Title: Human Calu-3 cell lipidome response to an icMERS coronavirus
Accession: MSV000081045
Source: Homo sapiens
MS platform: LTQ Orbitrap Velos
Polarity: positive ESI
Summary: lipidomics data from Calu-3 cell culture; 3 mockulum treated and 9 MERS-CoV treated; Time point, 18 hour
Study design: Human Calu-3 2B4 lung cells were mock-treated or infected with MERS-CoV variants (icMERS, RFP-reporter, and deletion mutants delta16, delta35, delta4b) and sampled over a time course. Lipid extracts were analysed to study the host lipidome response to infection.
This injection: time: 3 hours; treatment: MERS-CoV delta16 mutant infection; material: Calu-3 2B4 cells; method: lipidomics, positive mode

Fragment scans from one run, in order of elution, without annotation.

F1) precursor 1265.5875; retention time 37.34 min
strong (>30%): 643.425 644.413 645.400

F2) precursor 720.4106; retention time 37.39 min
strong (>30%): 621.375
medium (5-30%): 183.994
weak (<5%): 357.333 364.293 605.639 622.371 702.588

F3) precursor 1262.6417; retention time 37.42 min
strong (>30%): 951.395 952.301
medium (5-30%): 774.955 950.569 1057.531 1205.972
weak (<5%): 598.458 641.369 1244.531

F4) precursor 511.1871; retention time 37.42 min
strong (>30%): 223.051 224.055 454.125 455.127 511.189
medium (5-30%): 225.057 241.062 242.065 279.114 280.117 298.128 398.062 399.065 453.121

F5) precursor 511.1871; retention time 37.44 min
strong (>30%): 454.206 455.150
medium (5-30%): 223.029 224.013 279.103 280.109 453.242
weak (<5%): 225.001 281.122 397.120 398.108

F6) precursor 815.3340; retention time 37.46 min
strong (>30%): 116.968 184.073 195.035
medium (5-30%): 111.014 185.078 203.956 279.082 444.324 459.785 509.159 630.935 688.876 735.370 776.736

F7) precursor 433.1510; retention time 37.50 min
strong (>30%): 321.031 377.109 433.149
medium (5-30%): 215.090 223.009 244.962 279.079
weak (<5%): 159.010 226.966

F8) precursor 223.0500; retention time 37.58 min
strong (>30%): 159.010 205.010
medium (5-30%): 140.985 143.002 157.029 183.024 207.026
weak (<5%): 165.101 167.159 177.058 179.039 181.985 195.114 204.132

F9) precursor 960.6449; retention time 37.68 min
strong (>30%): 621.414 622.387 623.359
weak (<5%): 340.368 566.307

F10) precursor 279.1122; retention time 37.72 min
strong (>30%): 215.137 223.048
medium (5-30%): 148.938 187.092 205.022 261.203
weak (<5%): 158.989 167.082 193.075 197.235 213.174 221.092 225.072 243.267

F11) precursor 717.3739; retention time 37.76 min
strong (>30%): 184.038 217.091 482.224 644.268 661.470 662.221 699.578 700.519
medium (5-30%): 219.175 659.597 670.609 673.338 682.331 698.964

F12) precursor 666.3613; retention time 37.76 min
strong (>30%): 509.183 621.308
medium (5-30%): 223.051 271.205 279.114 335.176 433.153 453.121 565.246
weak (<5%): 215.142

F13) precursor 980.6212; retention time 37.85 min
strong (>30%): 643.448
medium (5-30%): 895.215 907.693 926.794 936.741 962.985
weak (<5%): 360.293 429.345 504.443 539.074 577.674 893.800 938.390 963.867

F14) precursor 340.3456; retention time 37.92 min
strong (>30%): 305.331 323.353
medium (5-30%): 304.340 322.367
weak (<5%): 199.176 213.227 227.201 228.226 241.267 242.263 255.248 256.300 270.266 303.351

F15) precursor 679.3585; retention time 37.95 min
strong (>30%): 661.525 662.582
medium (5-30%): 184.067 281.145 521.487 559.498 594.199 595.140 618.014 619.523 621.555 626.537 635.419 643.335

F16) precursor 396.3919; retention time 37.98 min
strong (>30%): 222.995 378.409 379.278
medium (5-30%): 109.091 123.166 241.102 284.308 312.117 336.342 337.273 338.050 350.382 354.350 360.400

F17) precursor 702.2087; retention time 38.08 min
strong (>30%): 355.121 371.167 429.120 445.120 667.188
medium (5-30%): 223.056 281.069 297.058 484.308 519.324 646.277 683.608 684.571 685.591

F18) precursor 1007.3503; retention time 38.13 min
strong (>30%): 463.048 479.079
medium (5-30%): 315.056 333.066 497.089 895.229
weak (<5%): 299.025

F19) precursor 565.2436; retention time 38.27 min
strong (>30%): 509.226
medium (5-30%): 271.178 279.112 335.214 453.135 547.478
weak (<5%): 215.091 241.194 371.098 548.447

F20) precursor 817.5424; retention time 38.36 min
strong (>30%): 576.277 632.283
medium (5-30%): 219.097 688.347
weak (<5%): 479.208 575.312

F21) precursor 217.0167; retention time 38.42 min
strong (>30%): 155.038 156.932 173.160 199.066
medium (5-30%): 157.998 175.046 176.003 200.218
weak (<5%): 114.084 115.107 134.930 161.118 174.070 189.174

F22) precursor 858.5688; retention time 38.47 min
strong (>30%): 673.636 771.664 840.700 858.571
medium (5-30%): 184.046 516.752 659.697 672.538 773.583 798.746 801.476 814.787 816.500 853.316

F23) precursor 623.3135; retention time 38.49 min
strong (>30%): 623.315
medium (5-30%): 184.073 271.205 272.209 336.180 337.182 433.154 434.156 510.187 511.190
weak (<5%): 273.211 279.114 280.116 335.177

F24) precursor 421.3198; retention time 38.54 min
strong (>30%): 85.068 127.060 128.083 276.131 277.111 294.215 295.234 403.328
medium (5-30%): 86.019 275.259 293.136 361.227 363.049 404.386

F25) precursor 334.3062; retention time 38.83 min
strong (>30%): 215.219 274.136 316.290 317.280
medium (5-30%): 184.132 217.162 231.097 245.223 249.174 250.739 253.280 256.259 278.810 302.240

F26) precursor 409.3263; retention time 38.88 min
strong (>30%): 391.387
medium (5-30%): 123.057 151.122 325.189 335.415 343.427 349.264 351.157 363.421 364.843 390.386 392.370
weak (<5%): 157.032 177.133

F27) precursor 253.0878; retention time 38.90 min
strong (>30%): 193.000 195.048 210.961 235.143
medium (5-30%): 58.986 138.174 151.027 169.061 196.216 207.229 217.178 236.258
weak (<5%): 137.067 139.073

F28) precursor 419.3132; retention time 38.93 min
strong (>30%): 127.000 275.055 293.126
medium (5-30%): 71.038 85.042 141.084 148.942 261.086 289.126
weak (<5%): 113.053 166.947 279.114 401.431

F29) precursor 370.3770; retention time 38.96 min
strong (>30%): 195.036
medium (5-30%): 116.967 268.949 310.995 314.312 329.007 352.357 353.043
weak (<5%): 95.085 97.100 106.086 109.101 128.953 159.014

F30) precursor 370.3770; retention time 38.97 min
strong (>30%): 329.009 352.369 353.173
medium (5-30%): 122.856 194.995 294.936 296.312 310.290 311.158 314.345 325.381 328.326 335.338 342.404

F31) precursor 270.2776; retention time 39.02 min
strong (>30%): 252.112 253.215
medium (5-30%): 101.081 129.021 193.247 206.960 210.013 211.154 212.138 214.221 216.151 234.223 235.165 251.289

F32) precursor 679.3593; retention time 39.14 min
strong (>30%): 619.447 661.499 662.583
medium (5-30%): 477.579 491.407 527.478 552.056 555.512 594.243 616.966 617.958 621.374 624.272 636.323

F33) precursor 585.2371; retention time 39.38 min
strong (>30%): 568.132
medium (5-30%): 211.191 339.950 566.749
weak (<5%): 568.779

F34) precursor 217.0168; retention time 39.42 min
strong (>30%): 155.117 157.018 173.149 199.052
medium (5-30%): 111.127 129.066 158.079 161.179 175.078 175.932 200.226
weak (<5%): 119.020 127.110 168.074

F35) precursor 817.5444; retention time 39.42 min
strong (>30%): 184.073 339.288 359.257 381.239 459.247 479.216
medium (5-30%): 120.966 133.086 216.223 219.174 283.019 361.272 481.229 535.474

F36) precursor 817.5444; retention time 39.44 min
strong (>30%): 459.268 479.258 688.439 744.410
medium (5-30%): 283.057 381.240 457.333 481.315 507.302 576.268 632.522 799.556 800.619
weak (<5%): 219.127

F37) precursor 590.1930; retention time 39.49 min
strong (>30%): 571.605 572.616 573.569
medium (5-30%): 333.383 445.688 501.878 504.864 527.245 528.521 529.858 530.879 531.727 532.905
weak (<5%): 547.467

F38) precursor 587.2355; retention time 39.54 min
strong (>30%): 569.613 570.251
medium (5-30%): 211.174 212.154 213.115 341.904 447.272 474.470 527.397 529.536 568.554
weak (<5%): 339.988 341.017 501.990

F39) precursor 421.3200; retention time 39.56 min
strong (>30%): 85.091 127.031 128.087 275.166 276.140 277.082 295.205 403.392
medium (5-30%): 149.074 294.235 355.315 361.342 363.408 404.429

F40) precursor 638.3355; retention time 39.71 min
strong (>30%): 582.245
medium (5-30%): 393.084 394.089 525.179 526.181 581.242
weak (<5%): 104.023 114.994 158.174 158.920 159.110 253.910 268.071 464.993

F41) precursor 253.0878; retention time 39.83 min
strong (>30%): 193.082 195.044 210.981 235.142
medium (5-30%): 59.072 123.098 137.999 153.114 168.995 175.068 196.142 197.141 217.141 236.238

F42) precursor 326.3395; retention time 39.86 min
strong (>30%): 251.009 266.031 267.092 308.188 309.167
medium (5-30%): 133.008 175.042 213.107 228.239 245.031 269.176 281.224 283.242 298.290

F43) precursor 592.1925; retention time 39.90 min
strong (>30%): 592.192
medium (5-30%): 104.107 111.006 128.953 137.100 173.124 184.073 250.917 576.176

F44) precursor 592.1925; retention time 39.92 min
strong (>30%): 533.724 573.620 574.746 575.514
medium (5-30%): 504.354 507.085 513.397 529.329 532.450 534.559 536.313 539.514 556.187 583.966

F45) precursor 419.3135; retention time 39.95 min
strong (>30%): 127.067 275.102 293.161
medium (5-30%): 71.053 85.062 148.974
weak (<5%): 141.065 261.134 289.180

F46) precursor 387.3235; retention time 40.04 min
strong (>30%): 201.084
medium (5-30%): 122.104 173.097 219.158 331.283 352.395 369.308 370.305
weak (<5%): 202.063 205.202 217.150 243.225 343.318 351.282

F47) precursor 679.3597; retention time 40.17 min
strong (>30%): 661.631 662.582
medium (5-30%): 417.245 490.913 515.071 594.094 617.572 619.638 621.691 623.461 635.385 657.954 660.703 670.686

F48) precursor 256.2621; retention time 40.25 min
strong (>30%): 238.214 239.215
medium (5-30%): 102.048 130.119 182.116 186.210 196.142 196.994 211.088 212.238 214.110 214.994 220.280 221.257

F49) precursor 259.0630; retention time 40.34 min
strong (>30%): 259.064
medium (5-30%): 114.913 156.961 217.017
weak (<5%): 91.888 196.981 236.914 253.310

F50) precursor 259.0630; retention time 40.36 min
strong (>30%): 217.078 241.203
medium (5-30%): 59.064 157.045 159.104 161.188 185.058 199.138 201.175 201.797 218.987 227.127 231.239 242.117

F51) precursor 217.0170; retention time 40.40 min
strong (>30%): 154.926 157.042 173.053 199.108
medium (5-30%): 129.054 158.010 175.015 176.008
weak (<5%): 114.048 129.929 151.005 171.088 189.145 200.205

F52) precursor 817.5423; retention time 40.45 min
strong (>30%): 120.966 313.273 385.272 407.254 433.231 505.231
medium (5-30%): 184.073 195.003 283.015 459.252
weak (<5%): 335.254 339.291 451.891 479.213

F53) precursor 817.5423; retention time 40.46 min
strong (>30%): 433.258 505.306
medium (5-30%): 407.280 688.544 799.616
weak (<5%): 313.374 459.379 479.352 507.399 744.310 800.663

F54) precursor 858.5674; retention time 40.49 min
strong (>30%): 184.034 598.557 659.664 673.672 771.476 773.477 798.610 800.618 815.359 822.683 840.616 841.820
medium (5-30%): 597.554 797.410

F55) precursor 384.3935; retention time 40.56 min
strong (>30%): 103.075 323.330
medium (5-30%): 115.928 118.837 128.953 163.135 227.136 246.834 271.849 343.236

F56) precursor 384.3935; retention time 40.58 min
strong (>30%): 103.006 175.132 366.359 367.403
medium (5-30%): 131.028 203.095 254.291 273.122 311.327 324.298 326.332 337.238 348.295 349.282

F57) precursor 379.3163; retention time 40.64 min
strong (>30%): 361.284
medium (5-30%): 291.366 294.910 309.219 319.230 321.222 323.384 333.271 343.255 362.335 370.730
weak (<5%): 123.075 153.076 165.117

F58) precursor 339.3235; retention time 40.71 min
strong (>30%): 95.085 285.278 339.322
medium (5-30%): 97.101 109.101 111.116 123.116 135.116 137.132 249.257 267.268
weak (<5%): 149.132 151.147 265.252

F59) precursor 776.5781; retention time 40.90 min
strong (>30%): 183.977 758.586
medium (5-30%): 577.693 591.564 776.573
weak (<5%): 442.306 614.526 733.337 759.555

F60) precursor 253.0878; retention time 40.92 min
strong (>30%): 58.988 193.014 194.998 210.961 235.096
medium (5-30%): 123.073 168.966 175.040 178.199 196.174 197.063 207.167 217.179 236.237

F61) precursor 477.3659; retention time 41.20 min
strong (>30%): 459.461 460.331
medium (5-30%): 283.330 365.332 393.170 417.451 419.412 420.658 421.357 432.461 433.324 435.484 441.348 468.817

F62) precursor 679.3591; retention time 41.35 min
strong (>30%): 316.286 337.199 364.258 594.306 603.446 621.559 623.490 660.923 661.629 662.598
medium (5-30%): 385.310 493.897 619.306 670.778

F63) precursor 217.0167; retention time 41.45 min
strong (>30%): 154.988 157.074 173.014 199.115
medium (5-30%): 111.085 114.954 120.974 129.044 158.011 173.923 175.145 175.962 189.199
weak (<5%): 159.140

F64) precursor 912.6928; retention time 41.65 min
strong (>30%): 227.129 255.185
medium (5-30%): 256.181 387.266 792.570 827.615 895.693
weak (<5%): 299.230 791.877 793.412 825.721 826.904 828.521 894.740

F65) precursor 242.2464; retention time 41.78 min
strong (>30%): 224.124 225.110
medium (5-30%): 98.110 116.020 135.063 142.178 159.167 168.087 182.069 183.188 196.134 197.204 199.981 214.115

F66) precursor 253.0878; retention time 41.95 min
strong (>30%): 58.993 193.008 194.938 210.941 235.083
medium (5-30%): 138.113 151.128 177.071 178.094 196.238 207.144 209.139 217.126 236.144

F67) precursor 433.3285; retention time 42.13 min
strong (>30%): 85.047 127.033 141.042 275.107 289.119 293.142 307.205
medium (5-30%): 99.050 148.974
weak (<5%): 83.108 166.970 273.713 323.003 415.432

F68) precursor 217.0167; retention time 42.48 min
strong (>30%): 155.096 157.065 173.047 199.032
medium (5-30%): 110.942 115.043 128.929 147.129 174.985 176.031 189.140
weak (<5%): 145.116 174.173 198.193

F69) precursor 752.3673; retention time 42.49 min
strong (>30%): 184.073
medium (5-30%): 422.766 473.374 610.630
weak (<5%): 118.879 162.011 244.061 352.672 362.760 372.335 741.835

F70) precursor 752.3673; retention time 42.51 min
strong (>30%): 184.050 392.309 611.683 654.558 693.455 694.745 709.403 734.754 735.569
medium (5-30%): 185.078 670.168 717.405 729.417 733.731

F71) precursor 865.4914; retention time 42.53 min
strong (>30%): 463.236 509.242
medium (5-30%): 464.216 510.214 527.300
weak (<5%): 481.343 511.183 847.571

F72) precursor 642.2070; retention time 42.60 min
strong (>30%): 355.021 371.045 445.169 593.117
medium (5-30%): 223.064 577.170 582.367 584.526 606.605 607.288 623.811 624.575 625.509 632.979

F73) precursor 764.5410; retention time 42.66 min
strong (>30%): 401.301 623.650 705.540 746.655
medium (5-30%): 183.923 341.351 364.319 435.250 437.252 579.618 704.691 721.109 745.945 747.580

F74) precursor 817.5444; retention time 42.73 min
strong (>30%): 433.266 505.317 576.294 632.468 772.357 799.570 817.540
medium (5-30%): 219.246 437.416 487.205 488.095 645.497 688.522 800.660

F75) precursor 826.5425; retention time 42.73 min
strong (>30%): 184.073
medium (5-30%): 222.013 605.550 627.524 638.406 739.428
weak (<5%): 120.965 411.257 430.069 491.756 694.548 712.191 713.261 756.709

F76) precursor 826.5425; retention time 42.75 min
strong (>30%): 627.671 808.651
medium (5-30%): 183.980 221.982 641.570 725.634 739.549 809.605
weak (<5%): 341.305 632.444 683.351 767.762 769.647 792.722

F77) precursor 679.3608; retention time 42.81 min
strong (>30%): 619.544 661.576 662.597
medium (5-30%): 212.055 547.522 595.039 607.539 621.313 623.615 634.842 635.501 637.043 657.537 660.836

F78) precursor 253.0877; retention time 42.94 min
strong (>30%): 58.999 192.969 194.990 211.001 235.155
medium (5-30%): 123.046 137.055 138.170 168.982 177.064 197.081 207.235 217.102 236.226

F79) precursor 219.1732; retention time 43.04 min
strong (>30%): 145.100 149.087 159.000 163.207 173.152 176.063 177.189 178.030 191.111 201.153
medium (5-30%): 95.064 121.110 137.136 147.035

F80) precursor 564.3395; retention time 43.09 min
strong (>30%): 219.174
medium (5-30%): 260.164 346.175

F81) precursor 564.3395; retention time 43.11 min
strong (>30%): 346.162
medium (5-30%): 219.106 260.136 547.379
weak (<5%): 546.599

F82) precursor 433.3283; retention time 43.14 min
strong (>30%): 85.046 127.021 141.054 275.075 289.099
medium (5-30%): 99.034 148.964 293.144 307.177
weak (<5%): 166.932 322.973 377.323 415.390

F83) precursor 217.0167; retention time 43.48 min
strong (>30%): 155.031 157.042 173.112 199.094
medium (5-30%): 111.059 157.971 159.091 161.071 175.098 176.032
weak (<5%): 85.050 129.101 149.070 200.157

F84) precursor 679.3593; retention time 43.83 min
strong (>30%): 321.343 322.376 339.940 619.458 621.595 660.909 661.697 662.574 670.698
medium (5-30%): 537.946 567.352 581.285 595.271 623.505

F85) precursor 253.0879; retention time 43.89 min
strong (>30%): 58.990 192.954 194.971 210.964 235.109
medium (5-30%): 97.077 138.052 168.967 177.026 196.141 207.082 217.158 218.125 236.152

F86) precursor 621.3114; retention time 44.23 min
strong (>30%): 225.067 229.098 239.083 415.179
medium (5-30%): 215.142 223.051 227.200 271.205 279.114 281.129 337.192 433.152 453.121 509.183

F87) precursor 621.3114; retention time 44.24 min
strong (>30%): 415.155 509.229 565.246
medium (5-30%): 160.986 224.981 229.027 239.023 241.223 271.126 335.141 337.172 416.120 433.156 603.473

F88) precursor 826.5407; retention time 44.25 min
strong (>30%): 184.073
medium (5-30%): 222.013 227.200 255.230 605.556 627.529
weak (<5%): 97.055 143.083 154.897 503.697 576.575 695.973 698.243 733.281

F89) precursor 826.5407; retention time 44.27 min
strong (>30%): 627.655
medium (5-30%): 184.053 222.064 470.293 725.679 752.590 764.467 767.724 768.733 783.649 808.634 809.729
weak (<5%): 546.521 641.742

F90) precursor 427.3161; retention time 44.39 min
strong (>30%): 269.152 409.368
medium (5-30%): 111.110 128.998 185.134 259.100 287.250 297.269 315.251 355.368 367.263 369.184 385.342 410.282

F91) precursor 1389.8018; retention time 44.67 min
strong (>30%): 512.479 773.139 1330.147 1371.858
medium (5-30%): 878.735 1059.559 1092.651 1120.456 1126.640 1169.037 1250.286 1259.815 1282.136 1309.647
